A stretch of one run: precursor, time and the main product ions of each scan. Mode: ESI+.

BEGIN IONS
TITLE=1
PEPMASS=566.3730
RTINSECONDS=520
81.029 8
118.056 7
123.079 10
124.082 14
175.125 10
177.110 7
197.009 8
199.169 7
227.199 69
228.208 21
275.269 9
282.277 29
283.287 15
284.262 7
296.116 8
310.310 16
311.321 8
326.335 9
327.292 10
482.375 8
497.213 8
546.494 9
550.387 10
550.547 11
563.342 11
563.386 9
563.895 11
566.371 100
END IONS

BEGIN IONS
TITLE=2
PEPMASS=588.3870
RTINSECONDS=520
87.044 26
117.087 14
175.130 21
227.203 68
230.222 17
235.161 15
248.980 12
264.976 13
270.313 13
279.174 11
284.812 17
291.216 16
301.165 14
303.965 13
310.315 29
324.210 16
334.235 13
396.952 15
452.790 15
487.808 18
525.534 12
557.940 21
558.018 27
559.037 14
586.050 100
586.368 17
586.422 36
588.389 98
END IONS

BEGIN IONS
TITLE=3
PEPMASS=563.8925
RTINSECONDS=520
106.142 12
115.072 12
131.086 12
165.091 15
175.124 14
193.194 13
199.143 14
227.200 76
228.208 18
235.163 12
265.174 14
282.278 52
283.281 28
284.290 17
310.313 41
311.284 17
311.309 26
315.266 21
327.341 14
386.727 14
480.362 12
515.312 27
529.312 18
560.035 13
560.522 13
561.327 100
561.375 62
561.532 12
END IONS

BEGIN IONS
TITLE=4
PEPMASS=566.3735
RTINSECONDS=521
99.079 9
116.069 10
117.098 10
158.124 8
169.066 9
175.138 7
199.125 7
227.202 58
228.205 6
281.293 6
282.276 60
283.332 7
299.107 6
300.302 6
302.823 6
305.291 8
310.265 7
310.307 34
311.306 19
316.208 9
349.249 5
411.210 6
417.210 8
422.231 5
559.994 7
563.342 5
564.402 17
566.377 100
END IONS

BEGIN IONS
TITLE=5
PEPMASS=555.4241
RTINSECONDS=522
86.059 4
87.045 3
131.066 3
133.089 4
134.091 2
153.053 3
173.153 4
175.131 3
179.107 4
187.126 3
227.201 22
233.171 3
271.054 3
283.285 2
299.289 2
327.203 2
355.065 3
357.330 3
387.226 3
400.788 3
532.378 4
552.462 2
552.526 3
552.638 3
552.867 2
553.349 3
553.398 3
555.426 100
END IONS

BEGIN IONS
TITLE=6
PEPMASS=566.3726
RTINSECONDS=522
101.096 5
117.035 4
117.055 5
157.118 6
187.143 6
189.094 4
200.165 4
227.197 15
228.201 4
249.188 6
265.168 5
281.294 8
282.276 27
283.291 5
295.192 9
299.307 6
306.802 4
309.327 7
310.310 6
311.313 8
332.153 6
355.251 4
421.198 5
450.871 5
547.464 4
563.373 6
564.381 7
566.371 100
END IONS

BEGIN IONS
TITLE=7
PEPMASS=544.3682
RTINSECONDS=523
81.023 7
89.057 6
117.092 6
149.128 6
199.160 6
225.042 9
227.203 19
228.204 7
233.063 9
233.171 7
245.167 6
256.252 7
336.771 6
479.822 4
493.983 7
499.360 8
505.326 6
506.334 4
541.279 7
541.418 13
542.414 4
544.362 100
END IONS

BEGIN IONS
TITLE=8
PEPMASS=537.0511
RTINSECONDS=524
99.079 7
102.099 6
117.086 6
152.142 7
173.163 9
175.127 7
176.138 6
198.908 5
204.158 9
223.059 26
225.048 14
227.184 5
227.200 7
233.177 7
250.977 10
281.293 12
282.280 100
283.283 25
285.006 9
299.058 7
299.316 7
306.130 8
309.094 6
355.081 5
427.197 5
437.315 6
482.131 7
492.890 5
END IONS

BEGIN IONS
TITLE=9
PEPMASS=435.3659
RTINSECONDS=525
89.060 5
98.982 100
176.987 5
178.999 7
194.990 8
196.969 5
197.010 9
199.008 9
213.005 13
214.982 5
229.001 6
230.997 6
231.998 4
265.979 6
267.166 5
268.048 4
283.079 4
433.297 21
END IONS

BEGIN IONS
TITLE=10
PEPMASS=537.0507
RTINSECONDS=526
81.937 17
88.047 12
115.074 9
117.093 34
137.109 11
153.161 10
175.134 12
226.045 9
227.050 12
233.156 11
235.976 8
249.136 11
255.153 9
264.269 10
273.155 9
280.192 9
281.296 37
282.279 100
283.281 22
299.298 15
311.284 9
355.167 9
368.269 9
372.089 10
383.287 10
511.824 12
522.880 12
534.293 9
END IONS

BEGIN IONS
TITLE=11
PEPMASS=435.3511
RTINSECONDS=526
95.060 9
98.983 100
113.131 6
162.968 5
164.977 9
194.993 18
196.978 6
197.012 11
198.988 7
210.991 10
211.993 5
213.011 7
214.002 5
216.000 4
221.060 9
230.996 5
247.007 11
249.015 6
264.089 5
267.183 14
267.808 5
283.084 9
367.194 4
433.293 20
END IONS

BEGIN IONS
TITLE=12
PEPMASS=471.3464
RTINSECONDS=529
81.071 94
85.026 76
155.008 88
249.054 73
357.970 70
371.159 73
419.230 48
425.290 64
442.345 48
451.217 100
454.324 61
END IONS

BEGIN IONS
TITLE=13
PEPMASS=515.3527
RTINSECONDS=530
123.112 9
230.146 5
281.042 5
283.262 8
290.827 15
311.290 6
330.083 6
341.190 5
341.308 5
371.140 9
463.381 8
486.078 5
512.507 12
513.404 6
513.507 11
515.355 100
END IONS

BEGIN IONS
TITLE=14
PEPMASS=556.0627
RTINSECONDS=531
79.020 7
81.031 12
87.042 15
117.090 13
137.103 9
175.131 7
190.900 7
215.145 12
270.275 7
279.090 9
302.206 13
315.031 10
331.727 7
355.194 6
410.788 10
455.715 7
509.409 13
539.129 8
550.250 7
552.389 6
553.274 6
553.332 15
553.366 11
553.410 100
553.526 11
553.851 20
554.360 22
554.414 50
END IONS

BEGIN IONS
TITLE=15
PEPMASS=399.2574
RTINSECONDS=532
89.058 4
95.084 6
98.979 11
101.096 32
107.086 7
117.956 5
133.056 5
143.008 6
199.071 56
200.069 10
225.086 17
255.140 6
299.121 7
299.158 100
300.169 7
302.033 5
347.362 5
353.222 6
353.908 5
357.174 6
364.100 5
397.168 6
397.321 6
397.356 5
END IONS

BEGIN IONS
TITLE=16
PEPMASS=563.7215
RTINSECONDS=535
81.033 7
186.136 11
191.238 5
204.772 6
215.141 8
228.071 7
231.100 6
233.173 6
244.165 7
281.292 12
282.280 100
283.279 21
284.284 8
299.301 10
309.323 19
310.312 65
311.325 10
327.339 12
380.258 6
447.299 6
469.308 6
515.355 6
543.494 6
560.390 13
560.838 6
561.268 5
561.329 55
561.395 14
END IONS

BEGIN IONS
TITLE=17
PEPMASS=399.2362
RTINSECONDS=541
101.094 63
123.113 8
142.123 7
190.902 5
199.073 100
213.879 6
243.098 10
255.177 9
260.834 8
299.163 94
300.164 5
353.233 10
370.795 5
371.065 12
383.198 11
397.357 7
END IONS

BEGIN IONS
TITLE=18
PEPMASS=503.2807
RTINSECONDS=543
117.092 13
333.002 7
353.229 8
399.242 15
399.795 5
457.136 7
457.271 22
459.273 12
501.337 11
503.282 100
END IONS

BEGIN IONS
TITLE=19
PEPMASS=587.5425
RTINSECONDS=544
117.090 3
146.119 3
157.124 2
159.137 3
162.907 2
173.145 2
195.125 2
217.089 2
227.196 2
233.178 2
245.163 2
245.938 2
305.209 2
313.198 2
332.216 2
364.031 2
391.003 2
456.356 2
475.171 6
475.211 2
489.965 3
530.000 2
531.252 5
558.016 11
583.474 2
584.445 3
585.902 2
587.549 100
END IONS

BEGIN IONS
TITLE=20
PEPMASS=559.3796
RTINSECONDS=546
87.046 7
90.975 5
109.067 5
124.086 10
125.080 6
190.899 18
203.126 7
227.199 7
234.146 5
255.152 5
273.194 7
282.278 6
284.257 5
285.264 6
301.695 8
310.323 7
343.160 7
353.070 10
359.020 5
399.237 5
411.277 6
431.421 7
457.275 11
511.378 5
515.330 12
556.357 5
557.369 9
559.383 100
END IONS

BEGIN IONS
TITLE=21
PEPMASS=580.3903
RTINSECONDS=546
101.058 8
113.057 9
117.086 28
157.098 7
175.131 9
176.138 9
177.111 13
187.154 9
199.091 9
215.117 8
215.147 14
227.200 36
233.175 15
255.155 16
282.274 16
283.277 12
295.276 9
296.245 8
453.943 8
465.839 9
496.837 7
503.330 7
507.369 11
577.403 10
577.881 8
580.388 100
END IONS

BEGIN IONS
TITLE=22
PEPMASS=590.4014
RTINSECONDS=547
161.132 5
233.178 8
310.312 9
311.312 5
351.223 5
513.865 6
530.859 5
587.060 5
587.549 100
588.380 5
588.420 4
588.552 56
590.401 42
END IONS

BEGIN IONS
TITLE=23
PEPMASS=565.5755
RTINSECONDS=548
117.092 3
281.295 10
282.279 62
283.282 11
299.305 15
300.305 3
309.323 11
310.310 59
311.313 14
327.337 12
565.567 100
END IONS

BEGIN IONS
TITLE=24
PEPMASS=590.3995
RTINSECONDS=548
81.031 6
186.123 6
310.310 18
422.356 5
587.319 4
587.550 100
588.063 5
588.557 31
590.404 19
END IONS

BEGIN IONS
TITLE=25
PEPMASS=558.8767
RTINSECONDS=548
81.029 18
84.044 13
87.046 19
124.084 100
139.076 18
183.065 12
204.152 17
227.204 23
228.203 23
237.178 16
255.241 21
256.230 12
282.280 17
290.832 10
291.203 14
312.293 12
353.059 11
383.286 9
391.190 43
459.291 13
481.300 9
503.342 14
504.338 12
513.344 13
514.354 12
515.310 26
539.253 19
557.362 12
END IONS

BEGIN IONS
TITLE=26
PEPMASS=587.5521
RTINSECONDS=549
81.033 8
87.040 4
103.011 4
117.091 6
118.091 3
138.827 5
143.102 3
175.132 5
176.133 4
215.133 4
228.910 4
244.167 4
247.932 4
254.923 4
284.812 4
287.943 9
310.305 3
331.242 4
337.214 3
342.230 6
352.951 5
456.012 4
475.181 4
476.982 4
498.333 5
558.017 14
586.051 13
587.551 100
END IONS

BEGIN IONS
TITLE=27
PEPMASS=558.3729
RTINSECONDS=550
81.029 18
87.042 34
99.078 16
124.085 100
125.079 12
163.107 19
165.166 12
175.138 26
190.918 30
220.028 13
244.163 18
255.227 26
256.266 12
258.139 13
263.273 13
282.118 13
299.064 20
353.056 12
394.213 11
444.248 19
502.273 12
503.324 25
523.348 21
541.350 11
555.425 13
555.869 16
556.366 18
558.373 89
END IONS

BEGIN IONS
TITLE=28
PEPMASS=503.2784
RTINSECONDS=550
113.070 9
117.089 5
154.992 7
158.969 9
165.066 7
167.921 9
261.060 9
265.010 8
286.818 9
304.818 6
305.296 8
337.176 6
415.406 6
416.245 6
457.257 7
458.281 23
459.350 6
496.870 8
500.447 7
501.136 6
501.353 11
503.278 100
END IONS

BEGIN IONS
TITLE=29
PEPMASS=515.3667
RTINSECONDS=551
89.061 24
181.950 22
185.159 26
191.903 26
205.118 30
229.154 33
268.839 21
290.815 22
308.837 29
309.283 21
363.179 26
372.992 21
390.757 19
408.750 23
411.271 33
456.269 22
479.310 25
512.378 33
512.436 21
512.510 100
513.334 29
513.379 55
513.502 64
END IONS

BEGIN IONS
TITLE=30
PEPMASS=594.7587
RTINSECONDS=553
81.030 11
84.086 11
87.045 14
96.858 8
117.084 10
158.968 12
173.942 8
175.132 13
186.128 11
196.918 9
197.011 10
215.147 15
221.157 10
227.205 9
233.170 19
285.008 8
291.216 8
309.325 23
310.310 100
311.315 12
327.331 13
371.102 8
413.294 14
476.969 10
489.304 8
591.368 8
591.415 9
591.747 8
END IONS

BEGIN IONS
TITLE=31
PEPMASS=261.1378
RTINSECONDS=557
80.945 54
91.980 54
175.068 100
179.103 51
189.087 65
190.057 70
215.086 51
END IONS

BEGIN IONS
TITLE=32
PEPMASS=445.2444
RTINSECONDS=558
91.057 7
99.060 5
107.966 5
111.114 3
137.059 5
149.023 5
151.072 5
175.148 5
186.030 4
217.046 5
225.040 5
245.226 4
284.813 4
295.192 6
326.237 4
342.190 3
373.236 4
399.232 29
429.090 3
442.373 3
442.749 5
443.054 5
443.332 40
445.241 100
END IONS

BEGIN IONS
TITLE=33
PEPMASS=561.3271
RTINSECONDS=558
115.070 4
124.086 19
125.092 6
157.122 4
202.078 6
210.123 6
281.293 12
282.277 99
283.282 5
287.059 11
299.305 12
309.330 19
310.020 5
310.311 100
311.317 9
327.338 19
391.246 4
457.283 6
539.230 5
559.389 52
559.516 7
561.322 47
END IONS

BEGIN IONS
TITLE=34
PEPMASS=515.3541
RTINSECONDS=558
82.945 5
90.980 8
98.990 9
176.961 4
182.076 7
190.898 11
208.911 4
227.190 4
228.204 7
256.255 8
283.261 20
285.822 5
291.116 4
337.362 6
353.863 3
418.105 7
467.354 9
469.330 7
479.330 4
479.433 3
485.358 4
495.836 6
513.334 7
513.370 8
513.481 5
513.512 4
515.354 100
END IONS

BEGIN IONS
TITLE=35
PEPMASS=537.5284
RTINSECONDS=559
88.047 10
89.057 9
104.115 12
105.035 8
175.097 9
198.910 17
206.879 8
225.037 14
227.968 12
264.275 10
281.294 12
282.278 100
283.280 20
284.282 10
299.303 15
300.314 9
309.303 12
310.304 10
328.073 15
329.119 8
335.152 9
366.972 8
475.310 8
477.711 8
497.556 10
535.338 10
535.462 8
537.535 46
END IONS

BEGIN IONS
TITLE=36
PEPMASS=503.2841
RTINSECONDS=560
176.034 6
192.901 5
209.048 6
287.131 4
291.233 5
334.896 5
353.231 10
398.980 6
411.275 4
457.274 9
477.309 4
500.347 6
501.280 5
501.339 20
501.378 14
501.587 4
503.287 100
END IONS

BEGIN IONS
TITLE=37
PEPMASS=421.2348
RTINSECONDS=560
145.099 7
165.160 8
195.121 12
221.052 8
239.161 8
321.140 11
419.270 15
421.235 100
END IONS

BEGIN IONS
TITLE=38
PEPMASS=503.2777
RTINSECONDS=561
111.042 7
147.084 10
230.124 12
259.116 5
299.165 4
331.307 5
397.261 5
399.239 19
431.412 5
443.326 5
457.280 9
458.237 4
458.289 7
465.003 5
483.003 4
487.070 5
501.284 5
501.340 33
501.379 13
501.737 11
503.281 100
END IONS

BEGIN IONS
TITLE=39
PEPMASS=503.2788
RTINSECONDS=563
81.029 7
117.070 11
175.136 12
192.904 6
206.129 5
279.175 8
284.161 7
336.984 6
457.281 23
458.286 11
501.330 27
501.391 5
501.502 9
503.280 100
END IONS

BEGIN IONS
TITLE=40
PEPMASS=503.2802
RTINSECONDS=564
102.074 5
121.047 5
133.103 5
146.100 4
162.907 6
177.112 7
188.985 5
206.038 5
213.145 5
301.116 4
337.181 4
339.288 3
341.192 3
378.038 5
398.809 4
403.840 3
418.987 3
425.211 3
445.256 3
457.209 4
457.278 9
458.032 3
458.257 8
460.987 4
486.197 5
499.366 6
501.377 8
503.282 100
END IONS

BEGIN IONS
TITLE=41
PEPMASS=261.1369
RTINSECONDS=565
143.081 100
164.104 92
235.178 62
243.134 92
END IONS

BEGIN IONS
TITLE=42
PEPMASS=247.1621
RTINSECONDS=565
83.060 5
124.087 100
125.092 8
148.093 9
165.114 33
177.061 7
189.115 10
247.165 51
END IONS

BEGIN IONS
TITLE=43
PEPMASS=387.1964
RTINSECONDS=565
119.083 6
193.192 6
220.856 7
254.222 5
283.154 7
311.118 8
341.190 13
368.352 4
385.048 8
385.250 24
385.355 10
387.197 100
END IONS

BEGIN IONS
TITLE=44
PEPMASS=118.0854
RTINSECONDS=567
100.108 10
118.084 100
END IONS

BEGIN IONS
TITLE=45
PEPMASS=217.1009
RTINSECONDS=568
92.121 100
172.113 54
199.061 72
END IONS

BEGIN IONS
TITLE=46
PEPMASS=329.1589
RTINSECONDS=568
90.975 9
105.068 10
123.040 7
147.008 7
177.114 4
218.038 6
229.090 6
231.892 6
233.036 7
282.281 15
284.843 9
310.301 7
327.208 5
327.379 6
329.157 100
END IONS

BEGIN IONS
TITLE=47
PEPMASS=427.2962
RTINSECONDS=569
90.976 7
190.902 16
191.903 6
249.179 6
301.294 4
369.353 4
380.293 5
381.260 4
387.081 4
424.460 6
425.170 4
425.212 5
425.370 4
427.298 100
END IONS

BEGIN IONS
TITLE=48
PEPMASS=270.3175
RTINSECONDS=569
85.102 5
119.086 4
184.882 4
189.107 5
227.259 4
268.266 3
270.316 100
END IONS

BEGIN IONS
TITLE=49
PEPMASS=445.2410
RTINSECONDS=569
80.953 7
113.069 4
177.100 7
199.074 6
207.925 5
245.150 5
262.145 5
280.042 5
298.027 4
299.172 5
304.988 7
334.969 5
347.285 6
357.196 4
359.027 5
362.937 4
384.198 7
399.239 23
400.222 5
443.252 4
443.329 43
445.240 100
END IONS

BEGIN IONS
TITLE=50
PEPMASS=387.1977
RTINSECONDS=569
144.186 3
175.149 5
183.063 4
223.064 3
253.106 3
269.067 3
284.151 3
316.255 7
317.007 3
338.346 5
340.341 3
341.194 9
342.193 4
385.185 3
385.255 26
385.290 6
387.197 100
END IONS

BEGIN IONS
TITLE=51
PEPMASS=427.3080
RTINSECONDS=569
90.977 16
166.919 6
167.028 6
260.969 4
302.813 4
336.304 5
385.246 6
388.967 4
396.257 7
415.358 7
425.173 8
425.284 5
427.303 100
END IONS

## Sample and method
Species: Homo sapiens
MS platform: maXis impact HD
Study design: Untargeted stool metabolomics of citizen-scientist fecal swabs from the American Gut Project. Samples were chosen to compare people who reported recent antibiotic use with those who reported none, and people who eat many versus few plant types per week.
Extract: 90% ethanol-water
Material: stool (fecal swab)
Method: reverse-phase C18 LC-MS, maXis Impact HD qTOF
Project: American Gut Phase 1 - Metabolomics
